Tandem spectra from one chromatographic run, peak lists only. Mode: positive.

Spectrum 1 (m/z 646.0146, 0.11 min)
646.0181(1302) 644.0096(10000) 537.1177(434) 517.0200(415) 429.9802(406) 404.9999(467) 383.0991(462) 176.0682(519)

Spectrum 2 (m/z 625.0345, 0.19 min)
623.0326(3499) 622.0287(10000) 558.0163(413) 540.0066(1520) 477.9889(739) 393.9723(426)

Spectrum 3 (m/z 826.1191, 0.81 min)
623.0333(1405) 622.0291(10000) 205.0975(854) 188.0704(3218)

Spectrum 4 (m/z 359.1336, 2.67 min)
343.0938(866) 315.0934(1215) 298.0958(894) 262.0823(883) 241.0774(1024) 221.0895(5010) 206.0746(1130) 199.0826(911) 197.0486(1006) 179.0773(889) 179.0441(5713) 155.1141(1035) 153.0655(10000) 151.0484(1288) 146.1169(1091) 138.0404(1389) 137.0503(1327) 120.0791(1153)

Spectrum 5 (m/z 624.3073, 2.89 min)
622.0282(10000) 558.0197(457) 540.0061(1234) 477.9878(477)

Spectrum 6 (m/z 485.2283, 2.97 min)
439.2298(1461) 424.2323(1688) 423.2280(10000) 408.2036(1494) 405.2140(1354) 363.2052(4302) 350.1982(2391) 317.1810(1866) 316.1750(1813) 298.1439(1256) 296.1653(1138) 295.1551(4287) 294.1497(2708) 244.1340(2200) 182.1165(1964) 181.1071(2832) 180.1014(5625) 157.0648(1086)

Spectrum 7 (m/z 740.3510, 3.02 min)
697.3480(1376) 622.0274(3433) 614.2994(1838) 605.2883(1614) 584.2733(1554) 514.2410(2448) 473.7183(1349) 340.1471(1766) 253.1171(4312) 244.1298(2467) 185.1299(1971) 183.0820(2341) 182.0805(10000) 165.0539(1852) 159.0741(1951) 157.1319(3955) 136.0729(2698) 131.0828(1879)

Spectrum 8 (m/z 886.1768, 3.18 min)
623.0297(657) 622.0308(4016) 266.1574(1660) 265.1550(10000) 219.1487(1154) 120.0815(6011)

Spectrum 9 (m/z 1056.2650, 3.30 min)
1056.2654(5034) 1039.2570(528) 1038.2543(855) 878.2078(638) 877.2051(1476) 876.2004(3684) 732.1565(676) 716.1479(585) 715.1523(2137) 714.1479(5547) 570.1068(821) 553.0998(818) 552.0961(3315) 410.0528(598) 409.0567(2208) 408.0535(10000) 390.0428(2290) 348.0876(776)

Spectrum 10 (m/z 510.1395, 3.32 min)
510.1392(10000) 420.1086(160) 409.0633(120) 408.0564(796) 391.0999(461) 390.0979(1722) 390.0414(360) 375.0693(109) 374.0658(745) 349.0882(467) 348.0862(1569) 346.1138(149) 226.1158(116) 225.1211(283) 175.1194(140) 130.0489(122) 129.1039(169) 120.0832(122)

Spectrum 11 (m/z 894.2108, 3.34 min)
894.2108(3088) 876.1990(470) 714.1477(1133) 553.0974(507) 552.0954(1757) 410.0537(660) 409.0571(2087) 408.0529(10000) 390.0423(943) 374.0641(612) 348.0862(1431)

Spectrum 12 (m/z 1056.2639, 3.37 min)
1056.2633(6118) 1038.2546(641) 878.2042(569) 877.2042(1460) 876.2004(3975) 716.1511(1125) 715.1511(3369) 714.1481(10000) 696.1386(509) 553.0992(659) 552.0966(2729) 535.0867(856) 534.0850(2969) 408.0538(1587) 391.0469(880) 390.0433(4121)

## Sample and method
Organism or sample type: Mus musculus
MS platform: impact
Method: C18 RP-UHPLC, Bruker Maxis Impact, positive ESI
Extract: methanol-water (1:1)
Material: caecum tissue
Health: healthy
Data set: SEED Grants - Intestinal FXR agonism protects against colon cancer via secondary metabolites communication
